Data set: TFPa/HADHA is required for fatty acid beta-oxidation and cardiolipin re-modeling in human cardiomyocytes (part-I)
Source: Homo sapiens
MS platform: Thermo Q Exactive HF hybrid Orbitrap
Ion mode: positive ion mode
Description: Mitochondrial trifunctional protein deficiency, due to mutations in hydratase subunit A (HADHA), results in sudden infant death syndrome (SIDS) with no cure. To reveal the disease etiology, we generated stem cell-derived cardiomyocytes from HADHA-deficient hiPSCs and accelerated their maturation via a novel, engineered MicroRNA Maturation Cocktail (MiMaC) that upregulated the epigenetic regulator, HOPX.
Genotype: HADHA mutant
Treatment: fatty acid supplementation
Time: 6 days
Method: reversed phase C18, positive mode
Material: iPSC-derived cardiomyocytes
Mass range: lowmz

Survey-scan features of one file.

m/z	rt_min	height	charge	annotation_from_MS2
141.000	2.53	1.8e6	-
149.023	2.58	7.6e6	-	C8H5O3+
149.023	2.63	6.4e6	-	C8H5O3+
149.023	2.73	7.3e6	-	C8H5O3+
141.000	2.78	2.5e6	-
163.133	2.79	2.8e6	-
554.176	2.82	4.6e5	1
135.084	2.82	2.8e5	-
135.084	2.94	2.9e5	-
163.133	2.96	2.9e6	-
367.282	2.96	1.1e6	1
135.084	2.98	2.9e5	-
156.113	3.02	9.4e5	-	C7H14N3O+
124.087	3.04	3.7e5	-	C6H10N3+
149.023	3.05	1.2e7	-	C8H5O3+
149.023	3.08	1.2e7	-	C8H5O3+
198.177	3.08	3.0e5	-
163.133	3.09	3.1e6	-
284.295	3.09	8.1e5	-
214.074	3.10	2.7e5	-
131.163	3.12	1.3e6	-
421.292	3.13	4.2e6	1
416.337	3.13	9.9e5	1	C23H46NO5+
437.266	3.13	3.9e5	1
444.368	3.13	3.5e5	1
129.102	3.14	5.3e5	-	C6H13N2O+
149.023	3.22	1.5e7	-	C8H5O3+
381.297	3.24	5.4e5	1
163.133	3.29	3.1e6	-
628.195	3.30	7.1e5	1
129.102	3.32	5.2e5	-
130.161	3.32	2.9e5	-
902.394	3.34	1.8e6	1
885.368	3.34	1.6e6	1
907.350	3.34	9.6e5	1
930.426	3.34	6.9e5	1
972.472	3.34	5.3e5	1
214.105	3.36	3.3e5	-
139.123	3.40	2.9e5	-
478.389	3.41	3.2e6	-	C29H52NO4+
149.023	3.42	1.6e7	-	C8H5O3+
391.284	3.42	1.1e7	1
413.266	3.42	7.5e6	1
436.342	3.42	4.6e6	1	C26H46NO4+
492.405	3.42	1.2e6	1	C30H54NO4+
435.322	3.42	7.2e5	1
691.418	3.42	4.9e5	-
803.543	3.42	3.5e5	1
429.240	3.43	5.1e5	-
479.392	3.45	9.1e5	-
124.087	3.46	3.5e5	-
415.272	3.46	2.7e5	-
125.107	3.46	2.6e5	-
129.102	3.46	5.1e5	-
149.023	3.48	1.4e7	-	C8H5O3+
163.133	3.48	3.3e6	-
141.000	3.49	2.6e6	1
130.161	3.50	3.0e5	-
158.027	3.57	8.0e6	-
214.070	3.57	2.5e5	-
149.023	3.59	1.5e7	-	C8H5O3+
124.087	3.61	3.6e5	-	C6H10N3+
131.162	3.62	1.7e6	-
163.133	3.62	3.2e6	-
130.161	3.64	3.2e5	-
702.213	3.68	8.8e5	1
198.177	3.69	2.6e5	-
149.023	3.72	1.7e7	-	C8H5O3+
338.342	3.72	9.7e5	1	C22H43NO [M+H]+
135.084	3.75	4.0e5	-
441.297	3.77	4.3e5	-
464.373	3.78	5.2e5	-
130.162	3.79	2.8e5	-
163.133	3.80	3.0e6	-
158.027	3.81	7.4e6	-
141.000	3.81	2.8e6	-
214.074	3.81	4.4e5	-
214.109	3.81	2.9e5	-
419.315	3.83	5.4e5	-
149.023	3.85	1.6e7	-	C8H5O3+
214.099	3.85	7.9e5	-
135.084	3.85	4.1e5	-
130.161	3.88	3.6e5	-
163.133	3.90	3.0e6	-
129.102	3.91	5.4e5	-	C6H13N2O+
144.175	3.92	4.5e5	-
158.027	3.97	6.6e6	-
131.163	3.98	1.6e6	-
149.023	4.00	1.7e7	-	C8H5O3+
198.177	4.00	2.6e5	1
158.027	4.01	6.9e6	-
163.133	4.02	3.2e6	-
149.023	4.07	1.5e7	-	C8H5O3+
776.232	4.09	5.6e5	-
777.233	4.09	4.7e5	1
158.027	4.12	7.5e6	-
135.084	4.13	3.9e5	-
149.023	4.15	1.4e7	-	C8H5O3+
149.023	4.19	1.6e7	-	C8H5O3+
891.355	4.19	1.4e6	1
869.373	4.19	1.4e6	1
914.431	4.19	6.7e5	1
886.400	4.19	6.5e5	1
479.371	4.19	6.2e5	1
956.478	4.20	8.9e5	1
970.493	4.20	4.5e5	1
164.920	4.25	2.9e5	-
129.102	4.28	5.6e5	-
135.084	4.28	4.2e5	-
131.163	4.29	1.7e6	-
198.177	4.32	2.9e5	-
149.023	4.35	1.6e7	-	C8H5O3+
214.109	4.44	2.8e5	-
158.027	4.45	7.8e6	-
141.000	4.45	3.0e6	1
780.554	4.48	2.8e5	1
135.084	4.50	4.8e5	-
130.161	4.50	2.9e5	-
156.113	4.53	1.1e6	-
850.251	4.55	3.5e5	1
149.023	4.57	1.7e7	-	C8H5O3+
214.074	4.62	4.6e5	-
703.575	4.63	2.6e6	1
725.557	4.63	5.6e5	1
132.138	4.64	5.0e5	-
131.162	4.65	1.9e6	-
579.293	4.69	3.6e5	-
706.538	4.71	6.5e5	1	C38H76NO8P [M+H]+
163.133	4.73	3.1e6	-
369.352	4.75	4.1e5	1
130.161	4.77	4.0e5	-
905.594	4.79	2.4e5	1
931.528	4.80	3.2e5	1
149.023	4.81	1.8e7	-	C8H5O3+
627.534	4.81	4.3e5	1
909.546	4.81	4.1e5	1
904.591	4.82	5.1e5	-
782.569	4.85	5.3e6	1
732.554	4.85	1.2e6	1
804.551	4.85	5.6e5	1
214.099	4.87	6.8e5	-
135.084	4.87	4.2e5	-
149.023	4.89	1.7e7	-	C8H5O3+
808.585	4.90	1.4e6	1
758.569	4.92	7.8e6	1	C42H81NO8P+
780.551	4.92	8.8e5	1	C42H80NO8P [M+Na]+
163.133	4.93	3.2e6	-
149.023	4.94	2.1e7	-	C8H5O3+
784.585	4.99	2.3e6	1
536.165	4.99	8.1e5	1
130.161	4.99	3.5e5	-
806.566	4.99	2.7e5	1
139.123	4.99	3.5e5	-
135.084	5.00	4.7e5	-
125.107	5.02	3.2e5	-
163.133	5.04	3.1e6	-
766.537	5.05	5.7e5	1
924.270	5.05	2.7e5	-
925.271	5.05	2.6e5	1
163.133	5.08	3.0e6	-
766.574	5.08	5.8e5	1
130.161	5.10	4.0e5	-
149.023	5.14	2.0e7	-	C8H5O3+
430.380	5.14	9.9e5	1
792.590	5.14	4.5e5	1
429.373	5.14	4.4e5	-
163.133	5.15	3.1e6	-
579.293	5.16	3.1e5	-
768.590	5.18	4.4e5	1
131.163	5.20	1.9e6	-
794.606	5.24	3.3e5	1
731.606	5.25	1.1e6	1	C41H84N2O6P+
753.587	5.25	2.5e5	1
724.528	5.26	1.3e6	1
158.027	5.27	8.3e6	-
746.510	5.27	4.9e5	1
768.491	5.28	3.1e5	1
784.585	5.28	9.3e5	1
135.084	5.29	4.6e5	-
130.161	5.30	4.1e5	-
149.023	5.31	1.8e7	-	C8H5O3+
734.570	5.31	6.4e6	1
756.551	5.31	7.2e5	1
772.525	5.31	6.5e5	1
810.601	5.31	3.6e5	-
750.543	5.32	1.6e6	1	C43H77NO7P+
794.507	5.32	4.0e5	1
132.138	5.35	5.1e5	-
214.102	5.38	1.0e6	-
783.068	5.39	7.1e5	1
771.576	5.39	2.8e5	2
760.585	5.40	5.1e7	1	C42H82NO8P [M+H]+
782.567	5.40	7.1e6	1
840.526	5.40	1.2e6	1
850.554	5.40	5.4e5	1
190.143	5.40	5.1e5	-
125.107	5.40	3.1e5	-
798.540	5.40	3.0e5	1
190.148	5.40	2.9e5	-
190.394	5.40	2.5e5	-
